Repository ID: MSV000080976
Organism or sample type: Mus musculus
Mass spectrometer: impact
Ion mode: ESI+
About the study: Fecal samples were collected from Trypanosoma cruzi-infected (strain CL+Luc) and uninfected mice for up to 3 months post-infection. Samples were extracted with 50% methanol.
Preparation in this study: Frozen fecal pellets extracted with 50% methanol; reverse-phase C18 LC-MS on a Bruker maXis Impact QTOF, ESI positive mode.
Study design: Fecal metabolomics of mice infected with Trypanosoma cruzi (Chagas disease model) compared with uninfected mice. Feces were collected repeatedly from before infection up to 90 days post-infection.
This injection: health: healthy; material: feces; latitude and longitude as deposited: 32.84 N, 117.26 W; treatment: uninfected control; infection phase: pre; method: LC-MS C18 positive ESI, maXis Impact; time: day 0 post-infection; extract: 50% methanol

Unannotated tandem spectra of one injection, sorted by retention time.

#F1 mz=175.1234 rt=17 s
| m/z | rel. int. |
|---|---|
| 70.072 | 999 |
| 130.102 | 180 |
| 113.076 | 150 |
| 116.076 | 116 |
| 84.087 | 87 |
| 175.123 | 69 |
| 119.024 | 65 |
| 131.025 | 52 |
| 72.088 | 48 |
| 101.013 | 44 |
| 143.023 | 37 |
| 158.098 | 33 |
| 84.048 | 33 |
| 71.054 | 33 |
| 71.076 | 32 |
| 159.080 | 32 |
| 114.063 | 30 |
| 87.050 | 26 |
| 155.022 | 24 |
| 135.009 | 23 |
| 173.032 | 23 |
| 161.039 | 22 |
| 98.065 | 22 |
| 137.033 | 22 |
| 118.040 | 21 |
| 121.026 | 21 |

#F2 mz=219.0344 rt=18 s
| m/z | rel. int. |
|---|---|
| 147.019 | 999 |
| 129.008 | 809 |
| 119.024 | 722 |
| 101.014 | 602 |
| 161.034 | 330 |
| 143.024 | 281 |
| 131.023 | 247 |
| 137.034 | 192 |
| 113.014 | 159 |
| 173.033 | 149 |
| 149.034 | 110 |
| 149.017 | 103 |
| 84.086 | 101 |
| 120.026 | 100 |
| 111.009 | 94 |
| 121.022 | 89 |
| 159.019 | 88 |
| 83.004 | 88 |
| 72.087 | 80 |
| 155.024 | 79 |
| 102.014 | 77 |
| 130.009 | 73 |
| 103.011 | 73 |
| 148.021 | 67 |
| 84.049 | 67 |
| 123.010 | 64 |
| 162.999 | 64 |
| 86.998 | 60 |
| 189.041 | 57 |
| 165.029 | 57 |
| 105.007 | 55 |
| 219.036 | 54 |
| 132.026 | 53 |
| 133.038 | 52 |
| 177.029 | 52 |
| 171.024 | 51 |

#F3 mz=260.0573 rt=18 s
| m/z | rel. int. |
|---|---|
| 147.019 | 999 |
| 129.008 | 850 |
| 84.087 | 397 |
| 143.023 | 379 |
| 161.035 | 375 |
| 119.023 | 350 |
| 101.015 | 309 |
| 130.091 | 217 |
| 219.039 | 215 |
| 173.034 | 210 |
| 177.029 | 167 |
| 131.025 | 159 |
| 160.050 | 150 |
| 220.985 | 147 |
| 159.019 | 143 |
| 113.013 | 140 |
| 155.025 | 139 |
| 190.992 | 139 |
| 147.116 | 117 |
| 192.993 | 112 |
| 130.056 | 110 |
| 84.050 | 104 |
| 142.039 | 103 |
| 137.034 | 100 |
| 86.102 | 97 |
| 125.005 | 95 |
| 237.049 | 94 |
| 162.999 | 93 |
| 149.033 | 91 |
| 171.020 | 85 |
| 120.022 | 83 |
| 164.997 | 82 |
| 130.011 | 81 |
| 129.105 | 80 |
| 133.040 | 79 |
| 165.028 | 79 |

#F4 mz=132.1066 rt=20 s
| m/z | rel. int. |
|---|---|
| 86.102 | 999 |
| 84.087 | 280 |
| 69.077 | 116 |
| 87.104 | 83 |
| 84.050 | 56 |
| 73.071 | 45 |
| 70.071 | 39 |
| 112.025 | 34 |

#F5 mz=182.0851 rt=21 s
| m/z | rel. int. |
|---|---|
| 91.060 | 999 |
| 136.081 | 682 |
| 119.054 | 578 |
| 95.055 | 525 |
| 123.049 | 501 |
| 107.054 | 219 |
| 105.049 | 110 |
| 118.069 | 96 |
| 147.049 | 90 |
| 92.063 | 53 |
| 120.059 | 46 |
| 137.083 | 41 |
| 77.044 | 39 |
| 109.070 | 36 |
| 84.086 | 33 |
| 103.060 | 33 |
| 117.063 | 30 |
| 153.017 | 27 |
| 124.050 | 26 |
| 96.054 | 25 |
| 148.046 | 24 |
| 131.022 | 23 |
| 165.060 | 21 |

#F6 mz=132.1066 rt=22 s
| m/z | rel. int. |
|---|---|
| 86.102 | 999 |
| 84.087 | 167 |
| 69.077 | 130 |
| 87.106 | 45 |
| 70.071 | 45 |
| 132.105 | 37 |

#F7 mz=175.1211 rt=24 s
| m/z | rel. int. |
|---|---|
| 70.072 | 999 |
| 84.086 | 632 |
| 72.087 | 350 |
| 113.076 | 275 |
| 130.098 | 258 |
| 116.076 | 228 |
| 86.103 | 127 |
| 110.076 | 105 |
| 137.051 | 91 |
| 114.080 | 76 |
| 98.066 | 72 |
| 85.090 | 61 |
| 71.072 | 56 |
| 128.111 | 56 |
| 159.081 | 56 |
| 119.026 | 54 |
| 131.094 | 51 |
| 171.029 | 50 |
| 84.051 | 47 |
| 175.125 | 45 |
| 115.092 | 44 |
| 83.067 | 43 |
| 158.098 | 43 |

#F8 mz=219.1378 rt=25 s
| m/z | rel. int. |
|---|---|
| 74.066 | 999 |
| 147.019 | 635 |
| 84.087 | 612 |
| 119.024 | 541 |
| 101.014 | 467 |
| 116.074 | 389 |
| 129.009 | 388 |
| 72.087 | 330 |
| 86.102 | 268 |
| 84.050 | 249 |
| 130.091 | 229 |
| 70.072 | 185 |
| 110.077 | 184 |
| 137.034 | 182 |
| 149.034 | 181 |
| 118.092 | 180 |
| 131.022 | 175 |
| 130.054 | 134 |
| 128.109 | 131 |
| 103.011 | 117 |
| 211.017 | 112 |
| 189.039 | 109 |
| 129.108 | 107 |
| 132.050 | 100 |
| 149.018 | 100 |
| 143.023 | 99 |
| 213.052 | 91 |
| 193.012 | 90 |
| 133.039 | 86 |
| 144.986 | 86 |
| 86.998 | 82 |
| 172.090 | 79 |
| 161.034 | 75 |
| 102.059 | 71 |
| 113.013 | 71 |
| 113.078 | 71 |

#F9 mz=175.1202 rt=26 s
| m/z | rel. int. |
|---|---|
| 70.072 | 999 |
| 72.088 | 369 |
| 84.087 | 246 |
| 130.101 | 199 |
| 113.076 | 193 |
| 159.083 | 141 |
| 116.075 | 128 |
| 118.089 | 90 |
| 130.070 | 78 |
| 98.065 | 62 |
| 85.090 | 52 |
| 175.124 | 52 |
| 158.101 | 48 |
| 171.032 | 47 |
| 131.064 | 44 |
| 71.070 | 43 |
| 110.071 | 43 |
| 159.060 | 41 |
| 112.090 | 39 |

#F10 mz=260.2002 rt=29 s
| m/z | rel. int. |
|---|---|
| 84.087 | 999 |
| 86.102 | 776 |
| 132.107 | 381 |
| 130.055 | 332 |
| 130.090 | 268 |
| 84.050 | 192 |
| 147.081 | 101 |
| 129.106 | 101 |
| 147.117 | 93 |
| 143.122 | 71 |
| 200.134 | 69 |
| 85.090 | 68 |
| 147.018 | 63 |
| 148.066 | 62 |
| 87.107 | 60 |
| 243.175 | 59 |
| 128.034 | 48 |
| 69.077 | 45 |
| 72.088 | 43 |
| 229.046 | 42 |
| 211.034 | 40 |
| 102.060 | 39 |
| 129.008 | 37 |
| 213.128 | 36 |
| 70.072 | 35 |
| 131.059 | 31 |
| 197.168 | 29 |
| 143.023 | 28 |
| 189.056 | 28 |
| 142.055 | 28 |
| 152.036 | 28 |
| 127.092 | 27 |
| 185.059 | 25 |
| 116.072 | 25 |
| 161.035 | 24 |
| 170.086 | 24 |

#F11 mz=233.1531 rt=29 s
| m/z | rel. int. |
|---|---|
| 86.102 | 999 |
| 84.086 | 284 |
| 110.076 | 255 |
| 98.981 | 153 |
| 72.087 | 146 |
| 129.105 | 120 |
| 130.093 | 115 |
| 84.050 | 90 |
| 116.992 | 86 |
| 127.093 | 85 |
| 203.056 | 77 |
| 119.025 | 76 |
| 196.065 | 74 |
| 118.091 | 72 |
| 152.077 | 69 |
| 131.024 | 67 |
| 136.078 | 65 |
| 84.965 | 63 |
| 102.058 | 61 |
| 158.999 | 58 |
| 110.028 | 55 |
| 177.011 | 55 |
| 87.106 | 54 |
| 133.037 | 51 |
| 120.068 | 50 |
| 88.045 | 46 |
| 177.035 | 46 |
| 155.022 | 45 |
| 113.007 | 42 |
| 101.013 | 41 |
| 132.108 | 41 |
| 144.040 | 41 |
| 159.080 | 40 |
| 130.051 | 39 |
| 173.030 | 39 |

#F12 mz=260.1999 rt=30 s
| m/z | rel. int. |
|---|---|
| 84.086 | 999 |
| 86.102 | 636 |
| 132.107 | 273 |
| 130.091 | 236 |
| 130.054 | 225 |
| 129.107 | 149 |
| 84.050 | 138 |
| 147.117 | 122 |
| 147.080 | 72 |
| 72.087 | 61 |
| 128.033 | 57 |
| 147.019 | 52 |
| 143.122 | 50 |
| 129.008 | 48 |
| 161.036 | 47 |
| 243.173 | 43 |
| 85.091 | 39 |
| 200.132 | 38 |
| 87.104 | 36 |
| 102.062 | 34 |
| 148.067 | 34 |
| 112.055 | 32 |
| 70.072 | 31 |
| 131.060 | 30 |
| 136.046 | 30 |
| 260.198 | 28 |
| 141.104 | 27 |
| 136.081 | 26 |
| 69.077 | 25 |
| 229.044 | 25 |
| 195.116 | 25 |
| 110.078 | 23 |
| 112.081 | 23 |
| 96.049 | 22 |
| 213.128 | 22 |
| 143.024 | 22 |
